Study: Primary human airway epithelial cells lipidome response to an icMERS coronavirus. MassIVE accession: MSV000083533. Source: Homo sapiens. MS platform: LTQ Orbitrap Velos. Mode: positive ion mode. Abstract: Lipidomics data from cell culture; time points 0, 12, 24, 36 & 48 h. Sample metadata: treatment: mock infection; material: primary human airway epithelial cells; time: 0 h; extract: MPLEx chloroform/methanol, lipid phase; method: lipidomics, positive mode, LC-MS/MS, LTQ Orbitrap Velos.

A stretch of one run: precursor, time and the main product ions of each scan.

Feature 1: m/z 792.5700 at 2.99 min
521.7524 (20), 547.5090 (14), 605.6238 (156), 606.6530 (153), 607.6478 (999), 694.7067 (13), 756.5344 (13), 757.6125 (13), 774.5698 (30)

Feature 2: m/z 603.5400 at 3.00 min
135.0744 (37), 149.0241 (24), 165.1984 (31), 209.1411 (20), 245.1466 (43), 263.2098 (46), 265.2228 (342), 301.3300 (21), 303.2594 (22), 319.2742 (146), 321.3891 (79), 339.7735 (35), 341.2788 (245), 421.2137 (20), 512.4240 (22), 529.5480 (106), 540.3830 (40), 541.3461 (36), 549.4123 (24), 558.4160 (24), 567.5756 (33), 568.4720 (52), 569.2686 (23), 585.4075 (220), 586.3695 (139), 587.3067 (29), 594.7448 (36), 603.5457 (999)

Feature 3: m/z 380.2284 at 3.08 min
97.0543 (62), 111.1108 (29), 113.1199 (48), 115.0569 (50), 122.9498 (84), 171.2079 (40), 181.1720 (35), 267.0742 (33), 292.1996 (64), 295.2702 (46), 306.0439 (69), 317.2013 (85), 320.1085 (34), 322.2173 (38), 327.2589 (54), 329.2932 (68), 334.2828 (79), 335.2273 (122), 336.3100 (67), 338.2567 (74), 344.2775 (81), 345.2923 (132), 348.2909 (58), 352.3071 (53), 362.2453 (999), 363.2126 (478), 371.2499 (296), 371.8965 (48)

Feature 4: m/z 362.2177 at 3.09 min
99.0130 (159), 101.0621 (50), 113.0017 (139), 115.1214 (62), 123.0627 (71), 139.1462 (42), 157.0634 (208), 169.1093 (61), 187.2165 (41), 199.1504 (40), 215.1847 (47), 232.2183 (288), 267.1299 (41), 274.2112 (45), 281.2298 (39), 285.3503 (47), 288.1622 (43), 299.2153 (200), 302.2529 (58), 309.0163 (59), 317.2525 (134), 318.3426 (40), 326.2124 (43), 327.2441 (308), 334.3402 (39), 344.3605 (314), 345.1556 (999), 354.3155 (222)

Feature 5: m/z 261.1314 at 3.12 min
99.1088 (169), 105.0257 (191), 108.0647 (66), 135.1449 (146), 141.9433 (62), 150.1241 (129), 155.1240 (96), 171.1827 (184), 175.8983 (82), 184.1532 (209), 186.1546 (210), 199.2048 (281), 201.1195 (228), 203.1955 (141), 223.0561 (67), 226.2306 (100), 233.2376 (120), 243.2087 (999), 244.1437 (325)

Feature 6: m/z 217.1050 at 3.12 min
83.0419 (83), 93.0710 (29), 98.1182 (685), 99.1198 (123), 103.0820 (57), 113.0586 (598), 114.1035 (136), 121.0262 (38), 122.9333 (32), 134.8431 (120), 141.1664 (66), 155.1852 (458), 156.1387 (375), 167.0633 (60), 170.0775 (117), 171.1673 (153), 172.0076 (266), 173.1311 (83), 183.1209 (69), 189.1660 (112), 199.1510 (999), 200.1855 (37)

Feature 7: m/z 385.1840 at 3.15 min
123.0115 (185), 136.9766 (237), 138.9937 (66), 165.0104 (62), 179.0072 (140), 181.0981 (190), 182.9949 (153), 192.9948 (66), 195.0615 (119), 197.0356 (196), 211.0350 (172), 223.0587 (55), 237.0657 (204), 239.0798 (60), 251.1664 (113), 253.0966 (272), 255.0615 (999), 267.1054 (54), 293.2231 (80), 295.1177 (55), 297.1292 (134), 303.1208 (124), 311.1273 (655), 325.1819 (213), 353.2611 (72), 367.1854 (145), 376.4586 (140), 385.1875 (212)

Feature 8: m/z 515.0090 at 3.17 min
104.9926 (354), 186.9956 (999), 268.9990 (525)

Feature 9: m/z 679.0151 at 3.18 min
104.9925 (108), 186.9956 (418), 268.9990 (999), 351.0019 (17)

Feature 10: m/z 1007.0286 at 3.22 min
515.0179 (17), 679.0234 (106), 761.0944 (38), 840.8246 (12), 842.0823 (72), 843.0431 (999), 843.8717 (31), 925.1168 (197)

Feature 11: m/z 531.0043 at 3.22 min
104.9925 (159), 120.9662 (14), 120.9873 (23), 144.9849 (260), 186.9956 (315), 202.9696 (38), 203.0656 (81), 226.9881 (999), 268.9988 (216), 284.9746 (13), 308.9913 (20)

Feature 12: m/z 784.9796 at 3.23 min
457.0741 (13), 539.0370 (49), 620.0722 (33), 621.0204 (703), 621.8914 (17), 701.3508 (11), 702.4224 (128), 703.0530 (999), 703.9583 (18), 744.0155 (19)

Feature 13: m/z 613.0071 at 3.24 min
96.8776 (10), 104.9925 (331), 106.8944 (13), 120.9661 (15), 120.9875 (19), 128.9540 (30), 144.9849 (356), 149.0434 (13), 186.9955 (564), 202.9702 (32), 203.0655 (121), 226.9881 (999), 268.9991 (268), 284.9685 (11), 285.0108 (15), 285.0692 (25), 286.0060 (15), 308.9908 (24), 351.1760 (13), 358.0714 (12), 369.0338 (10), 503.1960 (10)

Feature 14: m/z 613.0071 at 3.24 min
355.1849 (15), 356.1711 (11), 357.0728 (19), 358.1126 (13), 449.0414 (52), 531.0059 (150), 555.0083 (361), 566.7327 (13), 567.7481 (17), 569.0148 (999), 569.6840 (34)

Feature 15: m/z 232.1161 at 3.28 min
97.1173 (99), 122.0610 (64), 142.0011 (291), 142.8779 (410), 147.1298 (108), 149.9914 (238), 172.1531 (445), 181.2211 (103), 184.8281 (82), 186.1333 (281), 189.0595 (131), 189.7886 (99), 197.1193 (404), 199.0921 (74), 199.9475 (117), 213.1996 (275), 214.1128 (686), 215.1361 (999), 221.2433 (151), 225.0574 (68), 227.9877 (69), 229.8078 (37)

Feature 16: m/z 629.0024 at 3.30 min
195.0717 (162), 225.0942 (194), 237.1522 (152), 253.1642 (172), 265.0244 (212), 309.1644 (192), 313.2297 (250), 325.3073 (194), 351.2721 (162), 385.2651 (147), 425.2316 (225), 439.4111 (272), 467.2566 (164), 499.3824 (368), 515.3537 (246), 517.2296 (224), 526.9259 (162), 529.2256 (155), 541.2118 (145), 546.9673 (404), 555.3921 (367), 561.8033 (197), 570.4751 (153), 571.0972 (196), 584.9819 (999), 586.5365 (287), 599.3621 (262), 610.4597 (270)

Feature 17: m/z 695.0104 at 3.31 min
375.0892 (132), 377.2227 (142), 396.3472 (163), 413.3881 (132), 423.3597 (145), 434.5272 (140), 436.9295 (322), 459.3593 (134), 481.3014 (240), 489.1993 (175), 502.1612 (118), 523.1437 (250), 531.4459 (126), 553.3749 (303), 557.3889 (166), 564.5112 (266), 565.3599 (465), 577.3655 (297), 581.2859 (192), 587.3165 (144), 613.0592 (459), 635.6613 (216), 650.9727 (999), 659.4012 (281), 665.4240 (176), 676.3051 (203), 677.3786 (690), 678.5112 (590)

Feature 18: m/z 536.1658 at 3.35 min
128.9538 (13), 147.0659 (20), 149.0451 (464), 167.0556 (181), 221.0846 (89), 223.0639 (97), 225.0430 (31), 239.0952 (66), 281.0515 (489), 297.0825 (15), 299.0622 (999), 326.9658 (34), 341.0177 (71), 344.9768 (201), 355.0710 (27), 359.0291 (147), 415.0370 (428), 503.1080 (26)

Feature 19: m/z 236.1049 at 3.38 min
97.0836 (103), 178.1419 (16), 194.1317 (15), 207.9860 (11), 218.1883 (126), 219.1263 (999)

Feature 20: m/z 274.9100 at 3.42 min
85.1137 (18), 105.0263 (25), 107.1367 (35), 121.1407 (33), 129.0563 (89), 135.1386 (20), 139.1725 (27), 140.1225 (21), 147.0885 (25), 171.1445 (62), 179.2102 (41), 184.9811 (15), 185.7732 (19), 194.9427 (37), 199.1368 (47), 211.1345 (40), 216.1037 (14), 217.1918 (30), 219.0635 (18), 225.1110 (18), 229.2350 (83), 230.1498 (21), 233.2819 (17), 240.2457 (103), 248.2256 (34), 256.2441 (47), 257.2255 (999), 258.1778 (179)

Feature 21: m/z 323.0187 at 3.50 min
99.0294 (65), 123.1078 (55), 128.9601 (43), 139.0968 (88), 155.1918 (95), 163.0113 (44), 165.1431 (81), 188.9838 (52), 205.1448 (36), 209.2113 (64), 211.1056 (54), 212.1617 (38), 232.9738 (36), 240.9262 (93), 244.0882 (70), 247.2622 (206), 253.2551 (105), 259.2270 (83), 263.2222 (261), 277.1742 (98), 279.0305 (136), 281.2417 (181), 287.3266 (66), 290.9700 (136), 292.2733 (72), 295.1744 (59), 305.1770 (999), 321.0745 (55)

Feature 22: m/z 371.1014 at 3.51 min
94.0588 (17), 101.1355 (18), 117.0447 (19), 128.9534 (154), 129.0552 (25), 149.0445 (34), 160.1476 (21), 164.9278 (20), 167.0552 (23), 195.0361 (37), 214.1650 (17), 266.9982 (87), 268.3140 (21), 268.9792 (39), 285.0099 (999), 299.0602 (74), 300.1987 (20), 328.8630 (23), 355.0703 (616)

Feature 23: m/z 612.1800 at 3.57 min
128.9532 (35), 149.0452 (236), 151.0419 (40), 167.0558 (88), 221.0845 (236), 222.0845 (64), 223.0809 (106), 239.0955 (172), 240.0964 (54), 241.0925 (81), 281.0520 (94), 283.0479 (64), 285.0098 (224), 286.0103 (92), 287.0070 (170), 299.0623 (196), 300.0633 (81), 301.0591 (160), 344.9747 (28), 346.9743 (28), 355.0704 (645), 356.0709 (371), 357.0678 (999), 402.9835 (104), 415.0349 (38), 417.0345 (108), 420.9929 (103), 491.0545 (40)

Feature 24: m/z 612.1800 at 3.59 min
221.1701 (49), 223.1183 (32), 268.9995 (39), 281.1104 (34), 282.0274 (20), 283.1133 (41), 295.1049 (10), 355.0949 (613), 356.0702 (413), 357.0685 (999), 358.1481 (25), 371.1511 (20), 372.1236 (39), 373.1399 (62), 415.1510 (21), 417.1881 (20), 490.9431 (18), 568.4301 (17), 577.0490 (11), 579.2680 (68), 594.0510 (34), 595.2062 (80), 597.3029 (14), 603.7426 (18)

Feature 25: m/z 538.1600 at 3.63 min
149.0451 (685), 150.0440 (72), 151.0419 (204), 167.0556 (268), 168.0554 (41), 169.0526 (74), 221.0838 (94), 223.0648 (108), 225.0582 (74), 239.0954 (76), 241.0914 (35), 281.0515 (411), 282.0517 (176), 283.0488 (453), 299.0621 (912), 300.0631 (386), 301.0595 (999), 343.0152 (76), 344.9763 (91), 345.9758 (53), 346.9748 (271), 359.0282 (61), 360.0294 (75), 361.0269 (224), 415.0378 (117), 416.0378 (115), 417.0353 (734), 505.1073 (57)

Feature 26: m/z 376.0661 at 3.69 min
232.0513 (11), 290.9991 (12), 312.9666 (16), 323.0822 (15), 332.0656 (14), 341.0406 (487), 358.3600 (125), 359.0934 (999), 360.1220 (79), 360.8655 (15), 368.0568 (50)

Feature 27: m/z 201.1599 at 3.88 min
74.0500 (999), 100.0879 (28), 102.0399 (126), 112.0871 (42), 123.0900 (163), 128.1678 (17), 137.0458 (10), 138.0565 (723), 141.1135 (24), 145.0591 (77), 153.1306 (39), 155.1545 (26), 156.1106 (509), 159.9378 (27), 165.0998 (26), 168.1605 (247), 171.0670 (287), 173.1286 (126), 183.0801 (320), 184.1548 (106)

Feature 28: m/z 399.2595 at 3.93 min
89.0265 (67), 99.1307 (52), 132.9981 (267), 143.0287 (113), 151.0179 (48), 177.0558 (161), 187.0772 (124), 195.0276 (98), 205.0343 (47), 221.1207 (33), 231.0874 (244), 239.1791 (105), 249.2167 (199), 251.1476 (28), 255.0841 (146), 267.1648 (70), 275.1815 (93), 283.1412 (40), 293.1568 (220), 311.2282 (101), 325.2045 (43), 337.1906 (136), 339.1944 (34), 355.2146 (54), 363.1696 (28), 381.2398 (999), 382.1894 (34), 390.2435 (43)

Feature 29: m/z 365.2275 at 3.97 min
135.0046 (47), 179.0916 (52), 183.1765 (46), 201.1943 (47), 208.9582 (47), 216.8586 (79), 226.0979 (43), 233.1853 (84), 245.8476 (50), 261.0916 (51), 263.1554 (59), 264.0115 (48), 266.8360 (50), 277.2210 (96), 291.2852 (107), 293.2187 (72), 302.1977 (141), 303.2093 (100), 305.1199 (171), 307.1739 (190), 321.2406 (73), 322.2853 (56), 329.2990 (92), 333.2034 (57), 337.4024 (57), 347.3690 (999), 348.2943 (52), 356.9011 (44)

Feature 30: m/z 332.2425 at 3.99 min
100.0888 (999), 127.0063 (18), 133.0697 (34), 169.0018 (33), 177.1383 (47), 213.1245 (20), 215.1233 (50), 218.1292 (20), 235.2973 (142), 239.2078 (20), 247.0953 (37), 256.2632 (29), 257.0856 (102), 257.8876 (21), 261.2171 (20), 269.2525 (34), 270.1620 (25), 273.0910 (20), 279.1297 (102), 279.7330 (30), 287.2139 (35), 288.2365 (55), 288.8376 (32), 290.2288 (53), 297.1906 (55), 314.2443 (103), 315.1397 (202), 323.3257 (80)

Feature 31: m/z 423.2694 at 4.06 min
99.1129 (102), 100.0314 (170), 101.0513 (89), 209.1965 (68), 211.0956 (65), 235.0703 (117), 251.1453 (78), 267.2451 (79), 283.2747 (55), 291.1705 (50), 295.2598 (74), 303.3259 (54), 305.2675 (75), 321.2611 (82), 338.1234 (114), 347.1346 (83), 351.4020 (56), 362.3830 (135), 363.2727 (200), 365.2976 (184), 377.3517 (133), 379.2903 (126), 380.2021 (112), 387.4779 (78), 394.9522 (79), 405.3738 (999), 406.2850 (267), 414.8956 (705)

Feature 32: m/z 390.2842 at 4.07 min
97.0765 (24), 100.0980 (999), 101.1281 (60), 115.0710 (23), 121.1191 (30), 123.0254 (355), 137.1409 (35), 155.0997 (84), 171.1853 (23), 174.1397 (39), 181.1840 (45), 197.1235 (24), 255.1122 (50), 257.2474 (28), 290.1758 (37), 291.1183 (413), 305.1508 (30), 312.2306 (57), 327.0760 (70), 330.0516 (24), 332.2101 (66), 345.2897 (22), 347.1577 (49), 355.2218 (58), 363.1010 (26), 372.2949 (419), 373.2487 (277), 381.7636 (30)

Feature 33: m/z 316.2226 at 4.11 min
100.1157 (999), 117.0068 (173), 118.0695 (75), 203.1014 (16), 217.1209 (198), 218.0639 (18), 220.0214 (13), 232.0733 (15), 239.1346 (25), 253.1092 (26), 253.9295 (14), 256.9144 (10), 268.2633 (11), 271.2329 (17), 281.3043 (27), 284.1642 (33), 288.2540 (16), 298.1927 (136), 299.2397 (127)

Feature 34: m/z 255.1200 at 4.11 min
109.1014 (39), 123.0419 (105), 137.0575 (23), 137.0960 (26), 138.0654 (17), 139.0753 (36), 140.1436 (40), 149.1325 (24), 151.1126 (15), 151.1486 (30), 167.1434 (14), 175.1483 (12), 181.0838 (328), 191.1433 (28), 193.1589 (45), 195.0938 (10), 195.1383 (999), 197.0794 (14), 199.0970 (21), 237.1120 (10), 237.1486 (37), 255.1207 (458)

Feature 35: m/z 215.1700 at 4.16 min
95.1142 (146), 97.0520 (999), 99.0877 (128), 100.1218 (99), 101.1297 (79), 109.1234 (50), 115.0498 (60), 116.0837 (195), 121.1453 (280), 123.0771 (746), 127.1659 (40), 133.1152 (100), 138.0968 (704), 139.1407 (91), 140.1307 (67), 141.1213 (63), 155.1475 (405), 157.0663 (88), 159.1103 (139), 169.1768 (89), 170.1147 (47), 173.0905 (49), 179.1844 (41), 181.2161 (217), 182.1941 (249), 187.1410 (102), 197.1364 (430), 198.1939 (284)

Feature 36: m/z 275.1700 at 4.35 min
71.9006 (11), 124.0924 (22), 128.8858 (21), 135.0576 (61), 137.0786 (35), 138.1286 (66), 146.1729 (20), 159.1471 (29), 173.2083 (15), 185.2309 (45), 193.1900 (36), 197.1812 (85), 202.1367 (32), 203.2583 (85), 205.2242 (24), 211.1658 (13), 219.2453 (44), 231.2755 (11), 235.8303 (11), 244.1110 (36), 247.1890 (73), 257.2080 (780), 258.1955 (999), 258.8354 (65)

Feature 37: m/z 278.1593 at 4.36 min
123.0492 (273), 125.1506 (237), 129.0913 (999), 196.8522 (310), 219.0535 (261)

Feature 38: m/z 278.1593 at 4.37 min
59.0785 (120), 73.0117 (41), 122.0937 (43), 126.1133 (42), 129.0958 (404), 141.0043 (49), 142.9345 (72), 155.1458 (45), 164.1210 (106), 166.0368 (81), 178.1310 (60), 181.0990 (347), 192.1536 (365), 201.0759 (46), 202.1286 (102), 204.1295 (273), 212.9988 (62), 214.2191 (134), 215.1607 (984), 217.0995 (73), 218.1386 (141), 220.1245 (120), 227.2133 (46), 243.1514 (288), 244.2661 (90), 250.9148 (57), 260.1756 (999), 261.1117 (720)

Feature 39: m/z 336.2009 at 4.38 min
97.0957 (198), 99.0688 (82), 101.0765 (203), 108.9845 (76), 113.1289 (86), 115.1436 (363), 123.0823 (665), 131.0521 (104), 141.0334 (148), 169.1642 (128), 171.2147 (67), 178.1810 (82), 189.0725 (78), 201.2013 (178), 207.1385 (66), 216.1429 (92), 234.1478 (144), 251.2061 (183), 261.1328 (191), 272.1440 (68), 276.2580 (76), 291.2944 (419), 294.6789 (113), 300.3712 (106), 301.2215 (657), 304.1443 (58), 318.2388 (999), 319.2207 (822)

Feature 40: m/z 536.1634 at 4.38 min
147.0663 (15), 149.0450 (536), 167.0556 (205), 221.0844 (88), 223.0637 (81), 225.0428 (79), 239.0950 (73), 281.0515 (483), 283.0308 (18), 299.0620 (999), 326.9653 (46), 341.0179 (53), 344.9766 (304), 355.0700 (30), 359.0290 (131), 399.0071 (12), 415.0369 (188)

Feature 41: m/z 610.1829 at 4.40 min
149.0452 (173), 167.0559 (56), 221.0847 (236), 225.0435 (20), 239.0954 (166), 267.0002 (20), 281.0517 (118), 285.0101 (276), 299.0622 (228), 344.9771 (44), 355.0706 (999), 359.0296 (12), 371.1009 (11), 373.0813 (21), 400.9855 (98), 415.0376 (99), 418.9955 (82), 489.0549 (22)

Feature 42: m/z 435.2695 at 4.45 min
98.9844 (999), 109.9756 (61), 110.9816 (54), 210.9500 (102), 282.6901 (69), 287.2626 (73), 298.0337 (66), 335.3312 (78)

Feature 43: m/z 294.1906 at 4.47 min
110.9194 (80), 121.0835 (116), 123.1409 (86), 131.1409 (39), 138.1216 (32), 141.1353 (62), 142.0718 (34), 153.0930 (28), 157.1861 (32), 166.0455 (48), 171.1268 (42), 202.1040 (42), 202.9694 (33), 213.1333 (184), 219.2563 (59), 220.1962 (129), 221.1127 (36), 223.0602 (70), 231.1602 (226), 236.1757 (284), 238.2318 (37), 241.1245 (144), 250.1609 (119), 253.1199 (41), 258.1584 (127), 265.2308 (38), 276.2328 (999), 277.2968 (125)

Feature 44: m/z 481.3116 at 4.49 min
123.0303 (42), 156.9972 (102), 181.2010 (23), 215.1041 (40), 249.0796 (31), 295.0892 (26), 309.1927 (28), 335.1297 (27), 340.3317 (33), 351.2180 (30), 353.3524 (105), 361.3461 (23), 369.2809 (308), 371.2726 (24), 381.1292 (25), 382.7234 (31), 386.6875 (70), 387.3374 (267), 405.3234 (293), 421.2730 (105), 423.2245 (169), 437.2478 (33), 445.2274 (40), 446.2227 (23), 463.3052 (366), 464.4061 (127), 472.7826 (999), 473.4276 (287)

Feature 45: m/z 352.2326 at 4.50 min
95.0804 (55), 97.0069 (277), 99.0615 (146), 101.0371 (187), 111.0559 (194), 113.0431 (569), 115.1049 (62), 123.0820 (133), 125.0321 (50), 131.0548 (104), 137.0400 (48), 139.1072 (47), 141.1590 (49), 171.0504 (148), 179.1743 (41), 220.1496 (47), 231.1368 (48), 255.1335 (142), 265.0794 (35), 271.2519 (94), 278.1836 (126), 289.0516 (999), 294.2906 (58), 295.1421 (44), 307.2156 (37), 316.2126 (60), 334.2256 (912), 335.1695 (84)

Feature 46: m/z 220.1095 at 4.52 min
138.1089 (999), 142.9673 (22), 149.1286 (17), 150.1786 (14), 160.1653 (12), 162.0383 (133), 163.1267 (23), 164.1703 (12), 177.2010 (12), 178.1652 (32), 179.0520 (35), 202.2251 (94), 203.1738 (24)

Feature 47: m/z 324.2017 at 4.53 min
91.0586 (858), 220.8704 (824), 233.8454 (715), 306.1725 (999)

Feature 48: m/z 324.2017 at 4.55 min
131.1289 (65), 134.9194 (35), 139.9917 (106), 152.1668 (81), 190.1609 (73), 193.2446 (87), 197.1609 (61), 206.1966 (52), 211.2195 (40), 218.2310 (76), 223.1794 (58), 227.2722 (109), 237.2790 (70), 238.7991 (62), 240.1230 (205), 248.9359 (77), 251.1141 (104), 260.2511 (58), 264.1889 (104), 265.1742 (95), 270.1883 (32), 278.2590 (52), 281.1940 (99), 288.2014 (180), 289.0703 (50), 293.1628 (34), 306.2981 (999), 307.2203 (380)

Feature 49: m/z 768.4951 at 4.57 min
99.0806 (133), 104.0968 (14), 106.8913 (20), 116.8720 (14), 131.0706 (61), 133.0860 (999), 143.1068 (102), 151.0965 (26), 164.9612 (13), 170.0920 (13), 175.0965 (36), 177.1122 (260), 178.1738 (13), 187.1331 (52), 195.1229 (22), 239.1480 (18), 283.1766 (22), 287.7638 (16), 309.1909 (14), 322.7699 (14), 522.1935 (16), 555.8653 (14), 687.6258 (15)

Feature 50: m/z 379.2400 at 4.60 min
97.1023 (37), 192.0613 (34), 231.0144 (36), 233.0700 (61), 235.1413 (66), 239.2034 (50), 249.1992 (41), 253.1138 (64), 255.2990 (59), 267.0845 (52), 291.1982 (145), 291.8322 (35), 293.2800 (46), 301.2743 (38), 305.2261 (119), 314.3420 (34), 319.1590 (82), 321.0420 (57), 333.2028 (87), 334.1164 (54), 335.2095 (127), 337.9282 (95), 343.6585 (45), 350.0767 (41), 351.1048 (47), 361.3462 (999), 362.2492 (281), 370.9716 (126)

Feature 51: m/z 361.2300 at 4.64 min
122.9964 (140), 137.0579 (54), 153.1629 (52), 155.0673 (125), 181.0500 (88), 195.0630 (153), 196.9972 (142), 211.1547 (62), 213.0762 (177), 229.0858 (95), 229.9498 (56), 255.1567 (100), 269.0938 (143), 271.1067 (145), 273.0634 (110), 287.0887 (999), 301.1003 (189), 303.2155 (77), 305.2398 (49), 315.0102 (85), 317.9909 (58), 325.2239 (90), 326.2901 (171), 329.2035 (97), 333.1620 (60), 343.1832 (528), 344.1800 (325), 353.2159 (69)
